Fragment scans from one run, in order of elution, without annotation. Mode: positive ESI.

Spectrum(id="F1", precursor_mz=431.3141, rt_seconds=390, peakList=[(271.2059, 1000), (431.3094, 712), (429.3122, 218), (161.1347, 214), (253.1928, 174), (272.2108, 138), (289.2216, 136), (413.3153, 120), (113.0631, 105), (254.1988, 97), (414.3177, 97), (355.1956, 72), (149.1324, 61), (143.1021, 59), (114.0633, 54), (149.0977, 54), (163.1156, 53), (415.2628, 49), (95.0483, 48), (180.8863, 48), (85.0641, 46), (151.0708, 46), (157.0994, 44), (274.2273, 44), (413.1582, 44), (145.1003, 43), (355.2865, 43), (194.0714, 41)])

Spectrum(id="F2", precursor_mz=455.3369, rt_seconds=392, peakList=[(455.3322, 1000), (453.3100, 340), (359.9654, 117), (371.1888, 111), (453.3694, 108), (441.3228, 99), (445.2928, 99), (174.1132, 96), (115.0557, 93), (275.2435, 93), (387.2657, 93), (155.1066, 86), (425.7560, 86), (93.0716, 83), (115.0325, 80), (149.1332, 80), (179.1425, 80), (189.1257, 80), (379.2999, 80), (121.0642, 74), (146.0251, 74), (165.0861, 74), (233.9832, 74), (115.0752, 71), (135.0798, 62), (399.3185, 62), (452.3751, 62), (375.2344, 52)])

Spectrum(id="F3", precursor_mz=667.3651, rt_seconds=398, peakList=[(667.3699, 1000), (665.3896, 257), (547.3253, 154), (427.2804, 118), (607.3436, 108), (487.3132, 80), (608.3524, 78), (664.3845, 77), (664.4443, 75), (133.0978, 69), (105.0676, 67), (325.2759, 65), (609.3570, 57), (253.2083, 50), (321.2396, 50), (665.4777, 47), (603.3577, 46), (133.0813, 43), (548.3286, 42), (119.0834, 39), (265.1581, 39), (367.2610, 39), (465.8080, 39), (314.8653, 38), (327.0704, 38), (664.8299, 38), (428.2802, 36), (209.1192, 35)])

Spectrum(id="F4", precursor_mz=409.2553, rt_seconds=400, peakList=[(409.2596, 1000), (349.2330, 122), (171.0732, 91), (189.1609, 86), (135.0472, 83), (310.7041, 80), (289.2129, 72), (295.0419, 69), (271.1547, 66), (347.2179, 64), (407.3037, 58), (382.9670, 55), (133.9671, 50), (287.1783, 50), (350.2440, 50)])

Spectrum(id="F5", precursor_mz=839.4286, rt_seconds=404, peakList=[(837.4492, 1000), (779.4208, 961), (659.3758, 683), (719.4025, 674), (479.3209, 573), (780.4240, 388), (599.3516, 383), (539.3397, 366), (835.4479, 313), (660.3795, 300), (836.4517, 269), (133.0907, 185), (801.4449, 181), (777.4276, 167), (213.1578, 163), (535.3483, 159), (717.4215, 159), (824.7661, 159), (597.3738, 154), (778.4561, 154), (100.0803, 145), (161.1333, 145), (165.0955, 145), (147.1158, 137), (469.2939, 132), (657.4131, 132), (837.3465, 132), (135.1153, 128)])

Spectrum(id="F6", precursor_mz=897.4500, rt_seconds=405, peakList=[(897.4520, 1000), (895.4728, 354), (777.4076, 260), (597.3488, 231), (895.5938, 188), (838.4351, 134), (837.4479, 120), (839.4390, 94), (335.2810, 82), (660.0864, 77), (715.3931, 72), (717.3887, 72), (183.1207, 70), (700.5245, 68), (835.4496, 68), (598.3378, 67), (775.4241, 67), (279.2087, 65), (537.3253, 65), (239.1772, 63), (258.1986, 63), (396.2938, 63), (520.5170, 62), (835.6266, 62), (243.1234, 58), (665.3852, 58), (864.9677, 58), (141.0720, 57)])

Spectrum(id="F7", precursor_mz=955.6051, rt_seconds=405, peakList=[(955.6188, 1000), (953.4945, 370), (895.4655, 323), (951.6690, 246), (951.5090, 169), (242.2882, 154), (737.3566, 133), (655.3667, 124), (519.2480, 121), (952.6364, 118), (457.2827, 112), (897.4766, 112), (896.4722, 104), (124.0825, 98), (525.2241, 95), (591.4144, 95), (129.0744, 89), (155.0759, 89), (297.2550, 89), (397.2365, 89), (425.3326, 89), (754.5090, 89), (837.4557, 89), (949.2855, 89), (381.3140, 86), (255.2247, 83), (334.2628, 83), (683.3226, 83)])

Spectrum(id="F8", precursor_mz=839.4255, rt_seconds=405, peakList=[(837.4518, 1000), (779.4222, 976), (659.3675, 497), (780.4373, 427), (131.0864, 224), (479.3134, 224), (539.3365, 224), (660.3810, 224), (397.3059, 210), (719.3989, 199), (129.0712, 185), (720.3921, 178), (117.0936, 164), (161.0951, 140), (597.3855, 140), (599.3544, 140), (836.4487, 140), (240.1875, 136), (835.4594, 136), (117.0741, 133), (546.3192, 122), (558.7891, 122), (777.4462, 122), (836.9207, 122), (419.2963, 119), (586.2609, 119), (600.3702, 119), (634.0359, 119)])

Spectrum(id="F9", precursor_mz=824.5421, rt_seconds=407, peakList=[(824.5427, 1000), (256.2397, 36), (300.0983, 33), (753.4139, 33), (821.6094, 31), (763.3783, 30), (255.2342, 27), (680.4038, 25), (820.5772, 25), (822.5180, 25), (595.3252, 25), (251.0479, 24), (751.1000, 23), (821.4851, 23), (643.3472, 21), (703.3210, 21), (820.3302, 21), (822.3874, 21), (551.2831, 20), (251.1773, 20), (387.2444, 20), (585.3272, 20), (770.4276, 20), (823.0126, 19), (131.0127, 19), (203.1797, 18), (273.2251, 18), (704.3962, 18)])

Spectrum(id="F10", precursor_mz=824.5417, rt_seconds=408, peakList=[(824.5432, 1000), (595.3370, 43), (820.5910, 37), (255.2360, 29), (822.3476, 21), (821.4669, 20), (300.2635, 19), (822.5676, 19), (133.0865, 19), (822.2332, 17), (90.0496, 15), (822.4263, 14), (819.6260, 14), (786.2914, 13), (421.2969, 13), (115.0765, 13), (85.0997, 12), (160.1159, 12), (820.3578, 12), (196.1228, 12)])

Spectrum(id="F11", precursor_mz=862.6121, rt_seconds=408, peakList=[(255.2310, 1000), (862.6133, 527), (133.0859, 187), (256.2356, 178), (177.1116, 67), (821.1546, 46), (89.0586, 42), (859.4797, 40), (827.5102, 37), (242.2897, 36), (859.5548, 36), (847.5742, 35), (473.2541, 33), (860.5041, 30), (179.1250, 29), (331.2509, 29), (639.3662, 29), (161.1234, 28), (257.2311, 28), (221.1342, 27), (300.2568, 26), (792.1536, 24), (845.8049, 23), (283.2431, 22), (859.3320, 22), (214.1672, 22), (258.2437, 22), (319.0957, 22)])

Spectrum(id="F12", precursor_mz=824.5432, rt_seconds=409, peakList=[(824.5416, 1000), (255.2323, 34), (256.2377, 23), (595.3246, 20), (764.4144, 20), (821.5915, 16), (821.9875, 15), (257.2435, 13), (515.3500, 12), (596.3409, 11), (133.0892, 11), (822.2921, 11)])

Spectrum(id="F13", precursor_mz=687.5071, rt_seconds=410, peakList=[(255.2320, 1000), (256.2360, 171), (687.5081, 162), (669.4826, 94), (133.0859, 68), (670.4839, 65), (257.2368, 45), (89.0622, 33), (177.1112, 32), (87.0441, 32), (463.2497, 23)])

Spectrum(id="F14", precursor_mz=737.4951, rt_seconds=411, peakList=[(735.4853, 1000), (737.4913, 110), (507.2778, 23)])

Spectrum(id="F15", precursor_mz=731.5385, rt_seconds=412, peakList=[(255.2322, 1000), (256.2362, 160), (731.5334, 144), (713.5090, 40), (507.2765, 37), (714.5151, 36), (89.0608, 35), (133.0871, 24), (257.2414, 20)])

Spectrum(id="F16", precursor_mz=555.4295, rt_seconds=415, peakList=[(255.2323, 1000), (256.2360, 157), (537.4013, 136), (555.4263, 74), (538.4026, 71), (553.3431, 45), (257.2401, 30), (89.0609, 23)])

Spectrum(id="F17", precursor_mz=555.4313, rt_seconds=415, peakList=[(255.2327, 1000), (256.2360, 154), (537.3985, 145), (555.4328, 65), (538.4056, 40), (553.3382, 28), (89.0602, 27)])

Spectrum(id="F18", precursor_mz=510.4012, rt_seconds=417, peakList=[(255.2331, 1000), (256.2380, 232), (493.3772, 202), (510.4031, 121), (142.0265, 114), (369.3436, 100), (494.3753, 53), (89.0596, 52), (142.9392, 43), (507.2862, 43), (204.1504, 38), (387.2527, 35), (449.2839, 29), (508.3083, 28), (79.0573, 26), (149.1379, 25), (299.2583, 25), (105.0692, 24), (130.0539, 23), (95.0819, 22), (133.0777, 22), (236.2187, 22), (92.0414, 22), (221.1393, 20), (257.2387, 20)])

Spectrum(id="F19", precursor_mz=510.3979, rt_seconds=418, peakList=[(255.2322, 1000), (142.0265, 250), (256.2364, 153), (510.4003, 124), (493.3815, 96), (369.3565, 54), (142.9419, 39), (121.1005, 38), (494.3741, 38), (507.2935, 36), (255.1943, 35), (370.3593, 34), (137.1347, 30), (283.1716, 26), (258.2285, 24), (475.3809, 24), (300.2657, 23), (125.1362, 22), (287.2383, 22), (89.0635, 21), (161.1425, 20), (208.1400, 20), (387.3114, 20)])

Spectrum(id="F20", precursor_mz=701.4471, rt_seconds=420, peakList=[(701.4507, 1000), (199.1302, 109), (547.3077, 99), (306.2795, 88), (135.1176, 67), (513.3525, 66), (312.7108, 61), (191.0892, 57), (228.2075, 56), (343.2639, 54), (563.3093, 54), (698.4545, 54), (340.7214, 52), (146.0918, 51), (305.9363, 51), (116.8632, 49), (699.7375, 49), (459.3383, 47), (185.1170, 45), (247.2239, 45), (310.3029, 45), (144.0764, 44), (641.0396, 44), (683.3717, 44), (157.0915, 42), (233.1599, 42), (115.0759, 40), (387.3053, 40)])

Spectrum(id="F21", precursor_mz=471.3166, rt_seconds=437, peakList=[(155.9515, 1000), (199.0840, 744), (468.4035, 744), (468.3712, 697), (469.1945, 674), (289.2482, 605), (421.8696, 581), (149.0942, 558), (388.2812, 558), (435.1422, 558), (269.2991, 511), (210.1968, 488), (469.3405, 488), (427.0245, 465), (146.0879, 418), (383.0059, 418), (234.2264, 395), (190.1119, 372)])

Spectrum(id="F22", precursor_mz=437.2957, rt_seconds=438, peakList=[(98.9846, 1000), (377.2706, 746), (435.3123, 635), (79.0532, 571), (123.1215, 524), (251.1665, 524), (116.9908, 460), (192.1090, 460), (349.1885, 460), (163.0643, 444), (319.3081, 444), (420.3459, 428), (97.1044, 381), (227.1781, 381), (418.3675, 365), (94.0697, 349), (237.1850, 349), (317.2369, 333), (391.3247, 333), (240.1524, 317), (291.2572, 317), (435.2260, 302), (82.8973, 286), (174.9925, 270)])

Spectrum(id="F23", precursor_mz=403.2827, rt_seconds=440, peakList=[(403.2844, 1000), (123.1168, 181), (401.3400, 106), (400.2905, 95), (341.8586, 92), (401.2829, 92), (95.0857, 86), (147.0690, 86), (381.2389, 86), (177.1182, 80), (385.3444, 72), (263.1589, 69), (285.2602, 63), (213.1686, 60), (265.2544, 60), (357.2717, 60), (278.0747, 57), (171.1442, 55), (384.3359, 55), (345.1578, 52), (371.2504, 46)])

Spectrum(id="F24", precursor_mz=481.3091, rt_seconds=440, peakList=[(481.3062, 1000), (283.2577, 387), (479.3407, 229), (224.9946, 132), (155.0952, 126), (124.0814, 119), (463.3746, 116), (109.0657, 113), (135.1195, 109), (241.2529, 103), (203.1243, 93), (166.0894, 89), (257.1341, 86), (284.2659, 86), (167.0682, 79), (177.1094, 79), (82.9437, 76), (199.1446, 76), (461.3660, 70), (479.1755, 70), (169.0717, 60), (385.3424, 60), (428.3524, 60)])

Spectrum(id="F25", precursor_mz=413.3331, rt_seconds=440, peakList=[(175.1503, 1000), (85.1008, 653), (131.0562, 653), (243.2073, 612), (411.2038, 612), (411.3680, 612), (134.1074, 531), (235.1314, 510), (293.2781, 510), (327.2218, 510), (191.1820, 490), (378.4055, 490), (269.1863, 470), (356.2968, 429), (205.1622, 408), (355.2845, 408), (271.2038, 388), (95.0858, 368), (411.2811, 368), (393.3098, 327)])

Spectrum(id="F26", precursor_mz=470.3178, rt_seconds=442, peakList=[(283.2671, 1000), (353.2221, 562), (470.3230, 505), (197.1156, 333), (253.1855, 324), (233.1902, 305), (357.2846, 276), (85.0274, 267), (188.1013, 219), (428.9996, 210), (440.8481, 210), (468.2462, 210), (123.1051, 200), (468.3150, 200), (339.1354, 181), (397.2693, 181), (467.3069, 181), (467.8416, 181), (422.3509, 162)])

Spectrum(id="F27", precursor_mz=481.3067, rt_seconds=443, peakList=[(481.3074, 1000), (283.2658, 376), (454.2337, 70), (479.3364, 68), (284.2728, 61), (478.8103, 55), (360.2191, 51), (190.1055, 49), (225.0965, 48), (408.7337, 44), (85.1041, 42), (177.1114, 42), (210.1823, 38), (239.1949, 38), (87.0441, 36), (133.0874, 34), (435.2261, 34), (155.1802, 33), (351.7062, 33), (367.3299, 33), (396.9927, 33), (471.3219, 33), (89.0615, 31), (426.3543, 31), (478.2128, 31), (359.3223, 30), (466.3792, 30), (278.1496, 29)])

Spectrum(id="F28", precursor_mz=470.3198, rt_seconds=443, peakList=[(468.2972, 1000), (470.3199, 951), (283.2632, 886), (284.2726, 771), (468.3506, 607), (95.0862, 574), (236.1479, 541), (385.3673, 541), (177.1106, 525), (81.0692, 443), (285.2721, 426), (467.2967, 426), (115.0767, 410), (144.0877, 377), (327.2943, 377), (467.3492, 377), (300.3089, 361), (214.9755, 344), (425.7604, 312), (152.9940, 295), (155.0132, 295), (423.3320, 295)])

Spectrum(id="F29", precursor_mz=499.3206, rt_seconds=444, peakList=[(499.3209, 1000), (483.3778, 141), (441.3315, 110), (439.2886, 105), (381.2939, 93), (123.1197, 79), (496.8161, 79), (497.2823, 76), (87.0458, 74), (146.0967, 67), (496.3401, 67), (114.0640, 64), (210.1159, 64), (460.8019, 64), (239.2339, 62), (281.2430, 62), (283.2610, 62), (380.6848, 62), (121.1036, 60), (218.1400, 55), (245.2367, 53), (114.1387, 50), (302.2818, 50), (327.3418, 48), (423.1038, 48), (135.1196, 45), (321.2811, 43), (357.1400, 43)])

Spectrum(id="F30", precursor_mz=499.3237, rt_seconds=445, peakList=[(499.3269, 1000), (497.3521, 165), (497.3181, 139), (283.2649, 125), (368.1804, 101), (105.0434, 96), (157.0337, 93), (209.1994, 93), (497.2766, 93), (496.3285, 90), (133.0867, 84), (134.1022, 84), (321.2808, 84), (117.0908, 78), (227.2003, 75), (328.7328, 75), (496.8351, 75), (159.0824, 70), (283.1729, 67), (319.2866, 67), (361.7633, 67), (484.3031, 67), (497.4001, 67), (480.2983, 64), (409.3416, 58), (457.3254, 58), (381.3118, 55), (441.3254, 55)])

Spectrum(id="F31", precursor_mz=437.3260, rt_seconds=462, peakList=[(437.3235, 1000), (98.9849, 516), (157.0868, 78), (294.8846, 71), (240.8884, 69), (435.3135, 67), (323.1593, 63), (275.9278, 55), (109.1027, 48), (236.2456, 46), (87.0431, 44), (326.2949, 44), (209.1534, 33), (99.0153, 31)])

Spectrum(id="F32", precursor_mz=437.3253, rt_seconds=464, peakList=[(437.3261, 1000), (98.9853, 510), (98.9629, 42), (179.0052, 36), (177.1592, 34), (375.2784, 32), (391.2183, 31), (367.3314, 30), (377.3333, 28), (109.1006, 25), (276.2352, 25), (435.2989, 24), (435.3969, 24), (149.0943, 23), (181.1234, 23), (121.1022, 22), (237.1633, 21), (397.2083, 21), (151.1484, 18), (435.1941, 17), (249.2398, 16), (421.3305, 16)])

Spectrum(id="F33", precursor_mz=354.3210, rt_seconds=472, peakList=[(331.3029, 1000), (354.3201, 401), (313.2951, 208), (332.3098, 151), (75.0305, 130), (117.0746, 118), (349.3120, 106), (167.1479, 83), (131.0866, 80), (253.0970, 80), (145.1020, 68), (314.2939, 66), (151.1116, 64), (311.1349, 64), (77.0037, 61), (125.1326, 59), (200.1538, 59), (85.0486, 57), (293.2818, 57), (352.3602, 57), (99.0629, 54), (338.3380, 52), (296.2815, 50), (147.0839, 47), (330.0530, 47), (333.3170, 47), (272.8851, 45), (335.2339, 45)])

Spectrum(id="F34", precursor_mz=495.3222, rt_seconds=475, peakList=[(495.3200, 1000), (311.2967, 992), (98.9839, 221), (177.1085, 185), (312.2950, 144), (475.3957, 127), (267.2746, 124), (89.0574, 105), (263.1452, 102), (99.0820, 99), (87.0453, 94), (325.1054, 88), (265.1621, 83), (363.2376, 83), (493.3569, 83), (371.2482, 80), (435.3586, 72), (465.3386, 69), (193.1921, 61), (209.1565, 61), (278.1021, 58), (427.2974, 58), (133.0844, 55), (173.0947, 52), (184.8889, 52), (308.0059, 52), (493.3023, 52), (228.2052, 50)])

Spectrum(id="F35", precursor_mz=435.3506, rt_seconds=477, peakList=[(98.9845, 1000), (151.0710, 164), (197.9988, 91), (111.1123, 88), (419.3974, 88), (267.1722, 83), (127.1481, 75), (133.0850, 73), (154.1756, 65), (191.1008, 62), (211.1481, 62), (372.8077, 60), (137.0087, 57), (153.0907, 57), (347.2805, 57), (429.7534, 57), (433.3694, 57), (214.9769, 55), (221.9275, 55), (213.0004, 52), (219.1721, 49), (281.1015, 49), (391.3077, 49), (433.2913, 49), (418.8081, 47), (420.8279, 47)])

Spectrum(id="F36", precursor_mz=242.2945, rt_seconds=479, peakList=[(223.1721, 1000)])

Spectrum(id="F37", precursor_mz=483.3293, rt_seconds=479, peakList=[(483.3357, 1000), (200.1723, 115), (481.2568, 108), (139.0728, 106), (133.0856, 103), (458.6936, 96), (240.8818, 89), (464.4018, 79), (297.1265, 77), (357.3268, 77), (117.0934, 75), (105.0340, 67), (148.0877, 67), (481.3565, 65), (313.2735, 60), (350.0899, 60), (391.3637, 60), (301.2155, 58), (416.1727, 55), (481.4471, 55), (247.0530, 46), (423.4007, 46), (218.9908, 43), (463.3895, 43), (115.0741, 41), (480.3051, 38)])

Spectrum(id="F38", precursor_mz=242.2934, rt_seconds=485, peakList=[(85.1020, 1000), (174.9822, 343)])

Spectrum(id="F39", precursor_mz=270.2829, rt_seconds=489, peakList=[(270.2794, 1000), (181.0591, 77), (84.0811, 58), (228.0932, 51), (85.1059, 47), (95.0880, 47), (209.1869, 45)])

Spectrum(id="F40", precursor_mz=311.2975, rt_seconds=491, peakList=[(311.2939, 1000), (271.2812, 99), (270.2782, 89), (97.1012, 73), (309.3242, 73), (110.0936, 70), (83.0855, 65), (203.1290, 56), (309.2932, 56)])

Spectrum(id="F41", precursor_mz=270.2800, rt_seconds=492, peakList=[(270.2808, 1000), (84.0805, 47), (258.8273, 35)])

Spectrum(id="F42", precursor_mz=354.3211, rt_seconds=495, peakList=[(331.3033, 1000), (354.3175, 396), (313.2883, 284), (131.0918, 178), (312.3217, 126), (147.0879, 110), (332.3081, 105), (331.2326, 103), (99.0626, 97), (145.1057, 97), (75.0241, 95), (117.0714, 89), (113.0784, 83), (118.0747, 83), (93.0437, 73), (169.1415, 73), (326.3239, 71), (77.0089, 67), (349.3156, 67), (149.0987, 65), (79.0224, 59), (198.1827, 57), (268.9763, 57), (269.1329, 55), (340.8327, 51), (295.2851, 49), (334.3437, 49), (253.2831, 45)])

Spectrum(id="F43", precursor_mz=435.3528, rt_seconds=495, peakList=[(98.9850, 1000), (433.3043, 144), (116.9939, 127), (191.8956, 69), (267.1732, 62), (153.0033, 44), (165.9872, 41), (397.2315, 41), (312.2974, 39), (395.2059, 39), (234.0184, 38), (268.0890, 38), (379.2758, 38), (178.9973, 36), (377.2997, 36), (383.3738, 36), (197.9746, 33), (210.9968, 33), (194.9928, 31), (197.0097, 31), (228.9990, 31), (296.2549, 31), (433.3515, 31), (227.2010, 29), (163.9725, 28), (198.9846, 28)])

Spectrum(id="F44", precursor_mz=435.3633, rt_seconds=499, peakList=[(98.9846, 1000), (179.0028, 168), (267.1772, 133), (116.9995, 102), (433.2967, 98), (197.0164, 96), (171.1360, 65), (268.0893, 65), (85.1059, 59), (120.0878, 49), (180.9820, 45), (251.1980, 45), (213.0031, 41), (231.2107, 39), (229.0043, 37), (232.9920, 35), (283.0809, 35), (420.3723, 35), (395.2184, 33), (379.2171, 31)])

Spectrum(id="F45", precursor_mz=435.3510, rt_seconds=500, peakList=[(98.9840, 1000), (433.2930, 156), (213.0064, 112), (116.9951, 102), (210.9912, 100), (228.9985, 90), (399.1158, 75), (424.7962, 65), (177.1270, 62), (267.1169, 58), (197.0171, 54), (165.9878, 52), (194.9975, 50), (418.1347, 50), (325.1206, 46), (281.0941, 44), (198.9907, 42), (419.0233, 42), (215.0262, 35)])

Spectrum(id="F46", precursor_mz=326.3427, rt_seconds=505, peakList=[(326.3443, 1000), (284.2993, 292), (285.2986, 181), (324.3235, 111), (174.9655, 76), (267.1222, 58), (242.2276, 45), (285.8467, 40)])

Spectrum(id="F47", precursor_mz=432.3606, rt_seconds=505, peakList=[(98.9845, 1000), (191.1069, 492), (432.3633, 359), (109.1030, 267), (110.1057, 175), (267.1710, 175), (194.9969, 165), (179.0007, 159), (189.0906, 133), (196.9800, 127), (214.9825, 124), (107.0987, 108), (267.2757, 108), (81.0465, 105), (165.0942, 105), (198.0103, 105), (394.1865, 102), (233.9935, 92), (385.3497, 92), (430.3789, 89), (111.1057, 86), (371.1739, 86), (127.1097, 79), (283.2685, 79), (193.1148, 76), (429.3011, 76), (416.2578, 73), (99.1167, 70)])

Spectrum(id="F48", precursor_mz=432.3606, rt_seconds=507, peakList=[(98.9837, 1000), (432.3592, 331), (191.1113, 281), (194.9953, 130), (151.0764, 112), (198.9895, 97), (99.0462, 87), (163.1116, 83), (143.1382, 78), (229.0007, 76), (143.1035, 74), (210.9977, 74), (209.1319, 66), (107.0708, 62), (189.0886, 60), (196.9790, 58), (179.0707, 56), (110.1012, 54), (137.1335, 54), (197.9738, 54), (122.0739, 52), (430.2837, 52), (197.0150, 48), (218.9754, 45), (281.1013, 45), (176.9937, 41), (273.9979, 41), (179.0993, 39)])

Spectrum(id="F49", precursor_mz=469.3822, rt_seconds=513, peakList=[(469.3866, 1000), (466.5426, 199), (467.5325, 189), (342.2844, 143), (216.0871, 100), (283.1288, 100), (283.1748, 86), (338.3023, 86), (412.2837, 86), (133.0889, 83), (168.0532, 83), (361.2942, 83), (272.1338, 76), (299.2559, 76), (379.3135, 76), (181.1602, 73), (467.4841, 73), (79.0519, 70), (467.2975, 70), (467.3362, 70), (236.7916, 63), (228.1988, 53), (466.4954, 53)])

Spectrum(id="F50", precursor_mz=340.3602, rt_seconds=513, peakList=[(340.3570, 1000), (338.3422, 456), (238.9997, 98), (85.1032, 67), (229.9132, 65), (321.3160, 64), (119.8586, 53), (82.0768, 51), (125.1372, 42), (149.1299, 42), (107.0854, 40), (215.0852, 40), (83.0512, 36), (83.0872, 34), (95.0836, 33), (270.0211, 31), (182.1049, 30)])

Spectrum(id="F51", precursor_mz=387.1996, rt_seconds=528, peakList=[(387.1987, 1000), (385.2653, 186), (223.0641, 169), (385.1775, 87), (284.0239, 78), (214.1279, 76), (338.3413, 76), (343.0427, 73), (347.2942, 70), (341.2006, 64), (299.0610, 61), (327.2401, 61), (369.3459, 61), (121.0279, 58), (151.1365, 58), (159.0656, 58), (269.1706, 58), (385.3386, 58), (343.1976, 47)])

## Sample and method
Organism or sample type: Homo sapiens
MS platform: maXis
Preparation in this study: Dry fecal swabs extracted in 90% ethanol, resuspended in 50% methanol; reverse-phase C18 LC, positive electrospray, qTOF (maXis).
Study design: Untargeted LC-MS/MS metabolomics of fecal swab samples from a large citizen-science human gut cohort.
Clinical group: healthy
Extract: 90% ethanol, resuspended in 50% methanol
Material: feces
Dataset: AmericanGut3K dataset
Keywords: Fecal
